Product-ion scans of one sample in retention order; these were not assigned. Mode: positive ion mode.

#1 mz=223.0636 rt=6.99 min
56.9654 17
73.0474 5
91.0577 8
100.9914 6
111.0811 5
112.9912 5
131.0017 43
149.0121 100
167.0221 20
172.0276 5
207.0320 7
209.0118 13
223.0639 16

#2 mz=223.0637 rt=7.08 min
56.9654 19
73.0476 10
91.0576 12
100.9915 7
112.9910 5
131.0016 47
149.0123 100
167.0225 20
172.0282 9
188.9686 4
207.0331 7
209.0114 9
223.0637 15

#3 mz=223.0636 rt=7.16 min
56.9654 16
73.0475 6
91.0577 6
98.9753 5
100.9914 7
112.9913 6
131.0018 44
144.0688 5
149.0122 100
153.8407 4
167.0229 22
167.1455 4
172.0287 8
209.0124 10
223.0633 14

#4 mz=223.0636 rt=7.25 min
56.9655 23
73.0473 8
91.0578 9
100.9919 6
112.9911 4
113.1461 4
131.0014 44
149.0121 100
167.0228 19
172.0280 5
182.1811 4
207.0323 4
209.0120 9
213.1004 5
223.0641 14

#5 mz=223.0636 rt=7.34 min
56.9655 19
73.0470 6
91.0578 7
97.9322 5
100.9912 8
112.9909 5
131.0020 44
149.0123 100
167.0237 22
172.0265 4
207.0325 5
209.0112 12
223.0641 15

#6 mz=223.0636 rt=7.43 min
56.9655 14
73.0474 6
91.0578 8
100.9913 6
112.9920 5
119.0020 6
131.0017 42
149.0121 100
167.0233 17
172.0282 5
207.0330 6
209.0118 10
223.0644 14

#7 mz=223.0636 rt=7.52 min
56.9655 18
73.0473 10
91.0577 9
98.9753 5
100.9913 7
112.9915 5
124.9092 4
131.0016 43
149.0122 100
167.0223 25
172.0278 11
207.0327 10
209.0121 10
223.0628 19

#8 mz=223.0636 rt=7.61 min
56.9655 19
73.0474 8
91.0578 8
112.9911 8
131.0015 45
149.0121 100
167.0230 24
172.0287 8
207.0323 5
209.0112 10
223.0642 13

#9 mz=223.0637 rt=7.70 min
56.9654 15
73.0472 11
91.0577 11
98.9760 4
100.9911 9
112.9909 9
131.0016 44
149.0121 100
167.0234 22
172.0275 8
207.0320 6
209.0118 8
217.8840 4
223.0653 8

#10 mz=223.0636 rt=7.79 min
56.9656 17
58.9344 4
73.0474 11
91.0578 9
98.9761 6
100.9913 10
112.9916 6
119.0013 6
131.0017 48
149.0122 100
167.0223 23
172.0275 7
173.0993 5
209.0119 10
223.0641 13

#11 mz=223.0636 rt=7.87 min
56.9655 16
73.0474 7
91.0577 5
100.9912 5
112.9909 5
119.0021 5
131.0016 38
149.0123 100
167.0231 24
207.0334 6
209.0119 8
223.0633 14

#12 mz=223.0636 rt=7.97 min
56.9654 16
73.0472 10
91.0576 9
98.9758 7
100.9917 5
119.0011 5
131.0015 46
149.0121 100
167.0222 24
207.0322 8
209.0111 9
223.0658 7

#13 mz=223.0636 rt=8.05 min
56.9654 17
73.0473 8
91.0574 10
100.9915 5
112.9914 6
131.0015 49
144.0675 4
149.0121 100
167.0225 21
172.0274 8
202.2543 5
207.0327 5
209.0108 10
223.0645 8

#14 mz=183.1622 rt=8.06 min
57.0706 5
59.9973 4
61.0857 5
72.9378 5
74.0970 100
108.9145 6
113.9643 7
152.9397 7
155.9746 15
159.9707 6
164.9852 19
177.9568 5

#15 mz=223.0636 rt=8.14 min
56.9654 19
67.0945 4
91.0576 6
100.9911 9
112.9910 5
131.0016 44
144.0683 6
149.0122 100
167.0222 21
172.0279 8
184.9643 5
207.0330 6
207.7681 5
209.0114 15
223.0631 16

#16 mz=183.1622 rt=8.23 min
57.0705 8
74.0969 100
105.0335 5
108.9144 5
113.9637 11
132.9590 7
155.9746 15
164.9846 12
177.9562 9

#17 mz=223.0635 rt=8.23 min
56.9654 22
66.9848 5
73.0474 7
77.9223 4
91.0574 7
100.9913 6
107.8935 5
112.9916 5
131.0016 48
149.0121 100
167.0226 20
207.0315 6
209.0120 13
223.0638 14

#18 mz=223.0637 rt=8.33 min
56.9654 21
73.0474 8
91.0577 6
100.9914 5
108.9010 4
112.9910 7
131.0015 52
149.0120 100
167.0223 21
172.0276 6
207.0318 8
209.0112 8
213.1983 4
223.0640 14

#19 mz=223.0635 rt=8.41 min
56.9654 21
73.0475 9
91.0576 7
100.9911 6
112.9911 7
131.0016 49
149.0122 100
167.0223 26
209.0107 9
223.0663 10

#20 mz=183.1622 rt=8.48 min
57.0705 8
74.0969 100
90.9041 8
90.9483 9
102.9486 9
105.0341 7
108.9141 8
113.9638 16
120.9137 8
134.9290 8
137.9640 8
152.9394 11
155.9748 17
164.9844 18
177.9567 10

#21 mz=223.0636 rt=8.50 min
56.9655 21
73.0475 6
91.0579 7
100.9912 7
112.9914 7
131.0015 43
140.1775 5
149.0122 100
150.0135 4
167.0228 25
172.0274 8
209.0112 5
223.0660 10

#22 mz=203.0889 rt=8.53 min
171.0552 100

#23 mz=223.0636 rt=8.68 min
56.9654 17
61.9020 4
73.0473 7
100.9912 9
131.0016 43
140.8272 4
149.0120 100
167.0220 17
172.0278 9
207.0335 5
209.0112 9
220.0966 13
223.0655 8

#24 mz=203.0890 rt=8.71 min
171.0553 100

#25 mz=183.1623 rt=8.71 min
57.0707 9
74.0969 100
101.1085 6
105.0336 4
127.0148 5
155.9748 14
164.9848 11

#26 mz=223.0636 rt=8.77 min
56.9654 18
73.0473 6
91.0575 12
98.9755 5
100.9912 7
131.0016 44
149.0120 100
167.0223 21
172.0289 7
207.0320 5
209.0116 10
223.0643 12

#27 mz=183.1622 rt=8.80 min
57.0706 11
74.0970 100
102.9481 6
113.9640 10
120.9137 5
138.8973 5
152.9396 8
154.8593 5
155.9745 12
164.9846 8

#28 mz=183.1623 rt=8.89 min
57.0705 11
74.0970 100
102.9483 7
105.0332 8
113.9642 7
155.9747 16
164.9846 8
172.0390 5

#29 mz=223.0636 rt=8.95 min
56.9655 22
73.0472 5
91.0580 6
100.9909 6
112.9912 7
119.0020 5
131.0017 48
140.9989 4
149.0120 100
167.0227 21
172.0276 9
207.0339 6
209.0119 10
223.0651 10

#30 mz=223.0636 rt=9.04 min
56.9655 13
73.0473 9
91.0577 8
98.9758 6
100.9911 8
104.0310 4
112.9907 8
131.0017 48
149.0121 100
167.0228 23
171.0144 5
172.0283 7
207.0317 5
209.0114 8
223.0641 12

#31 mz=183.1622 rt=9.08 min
57.0707 9
74.0970 100
105.0345 5
120.9140 6
131.9738 5
155.9749 13
164.9841 13

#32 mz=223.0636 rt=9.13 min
56.9655 15
73.0474 6
91.0577 6
98.9758 5
100.9915 8
131.0015 39
149.0121 100
167.0221 18
172.0276 6
207.0320 7
209.0127 11
223.0663 7

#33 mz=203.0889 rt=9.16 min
171.0553 100
185.1334 4

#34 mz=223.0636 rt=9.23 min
56.9654 19
73.0474 8
78.0598 5
91.0576 8
98.9757 5
112.9916 5
131.0017 47
149.0121 100
167.0223 25
171.0130 6
172.0284 5
197.0655 5
203.7894 5
207.0335 7
209.0115 11
223.0634 17

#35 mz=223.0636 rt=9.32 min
56.9654 19
71.0696 4
73.0470 6
91.0574 7
100.9913 8
112.9908 6
131.0016 39
149.0122 100
167.0226 24
207.0328 6
209.0110 9
218.1807 17
223.0661 10

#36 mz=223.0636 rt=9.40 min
56.9653 21
73.0475 9
87.1160 4
91.0578 8
98.9758 5
131.0018 51
144.0680 4
149.0121 100
166.8733 5
167.0224 23
197.0658 5
209.0106 8
223.0665 9

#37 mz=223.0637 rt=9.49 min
56.9656 12
73.0474 6
91.0584 6
98.9762 4
112.9912 9
119.0012 4
131.0017 40
144.0682 5
149.0120 100
167.0227 23
207.0330 6
217.0983 4
223.0674 6

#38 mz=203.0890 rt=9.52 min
171.0553 100
203.0854 73

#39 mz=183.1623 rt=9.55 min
57.0705 11
74.0970 100
102.9488 6
132.9587 6
155.9750 11
164.9846 5
177.9561 8

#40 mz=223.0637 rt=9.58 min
56.9655 22
73.0471 6
91.0582 5
100.9913 5
112.9918 7
131.0017 40
149.0120 100
167.0229 20
169.9008 4
171.0131 5
172.0289 6
207.0327 6
209.0135 7
223.0667 5

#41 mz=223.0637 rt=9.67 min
56.9653 20
73.0473 8
91.0579 9
98.9756 7
100.9914 4
112.9913 7
131.0016 42
149.0121 100
167.0227 20
171.0130 5
172.0280 10
209.0119 7

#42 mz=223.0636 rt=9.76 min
56.9654 19
73.0473 8
91.0578 11
100.9912 8
112.9912 9
131.0013 46
149.0122 100
167.0226 26
172.0288 8
197.0662 6
207.0324 5
209.0103 12
223.0635 15

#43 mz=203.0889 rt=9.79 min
171.0552 100

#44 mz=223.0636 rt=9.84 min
56.9655 20
91.0578 10
100.9918 4
112.9912 4
131.0016 52
149.0121 100
167.0224 16
172.0278 8
209.0118 10
223.0659 9

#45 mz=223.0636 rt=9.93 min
56.9654 16
73.0474 6
91.0576 6
100.9915 4
112.9912 6
131.0016 33
149.0120 100
167.0226 18
171.0131 4
172.0281 6
209.0124 5
223.0668 7

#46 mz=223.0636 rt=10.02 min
56.9653 17
73.0475 8
91.0576 5
100.9909 6
105.0335 5
112.9912 5
131.0014 48
149.0122 100
157.9608 4
167.0225 22
172.0273 10
197.0656 5
209.0115 8
223.0657 9

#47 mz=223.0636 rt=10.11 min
56.9655 17
73.0475 7
82.9670 6
91.0575 8
100.9914 7
112.9911 6
122.0669 5
131.0017 42
149.0121 100
167.0228 19
172.0273 6
207.0323 5
209.0112 8
223.0657 9

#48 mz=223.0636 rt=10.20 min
56.9655 13
62.8862 4
73.0475 7
100.9914 6
131.0018 37
149.0120 100
167.0223 23
172.0288 6
209.0114 6
223.0667 6

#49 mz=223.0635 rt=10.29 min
56.9654 21
73.0476 4
112.9913 8
119.0020 4
131.0015 37
149.0122 100
167.0224 21
172.0289 10
209.0117 7
223.0657 9

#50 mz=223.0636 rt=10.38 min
56.9653 17
66.0255 5
131.0016 47
149.0121 100
167.0229 24
172.0283 8
209.0117 10

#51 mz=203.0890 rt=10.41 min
171.0553 100

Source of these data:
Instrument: Q Exactive HF
Preparation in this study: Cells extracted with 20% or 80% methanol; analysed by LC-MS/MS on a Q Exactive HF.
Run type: medium control
Extract: 20% methanol
Medium: BG11
Dataset: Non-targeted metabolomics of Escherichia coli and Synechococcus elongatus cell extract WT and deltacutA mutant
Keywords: CutA, PII-like
